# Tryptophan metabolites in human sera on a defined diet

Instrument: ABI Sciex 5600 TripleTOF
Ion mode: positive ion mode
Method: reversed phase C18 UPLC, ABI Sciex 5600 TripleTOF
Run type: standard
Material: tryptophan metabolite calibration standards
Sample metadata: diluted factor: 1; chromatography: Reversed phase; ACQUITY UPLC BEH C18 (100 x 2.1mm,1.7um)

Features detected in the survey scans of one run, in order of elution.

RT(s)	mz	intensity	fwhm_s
996	183.121	9.7e1	46
996	353.201	9.5e1	30
996	288.959	9.4e1	74
996	339.216	9.3e1	16
996	209.117	8.7e1	18
996	241.210	8.1e1	18
996	182.102	7.9e1	21
996	149.074	6.8e1	25
996	144.081	5.9e1	16
996	207.199	5.7e1	25
998	201.097	1.3e2	51
998	209.101	9.7e1	34
998	235.123	8.1e1	23
1003	237.173	1.0e2	18
1007	393.260	2.1e2	51
1007	255.229	2.1e2	14
1007	309.242	1.7e2	34
1007	257.170	1.5e2	12
1007	253.173	1.5e2	30
1007	281.171	1.2e2	25
1007	461.391	1.2e2	21
1007	163.129	1.1e2	51
1007	125.118	9.0e1	34
1007	266.204	6.6e1	16
1010	223.135	9.7e1	39
1010	181.143	9.6e1	16
1012	279.127	2.1e2	44
1012	268.135	2.0e2	37
1012	323.187	1.9e2	21
1012	384.372	1.8e2	32
1012	213.135	1.6e2	48
1012	283.151	1.2e2	21
1012	350.302	1.2e2	32
1012	309.205	1.1e2	51
1012	249.138	1.1e2	18
1012	209.176	9.7e1	18
1012	219.129	8.7e1	25
1012	153.144	8.3e1	25
1012	171.164	7.9e1	21
1012	178.142	7.6e1	32
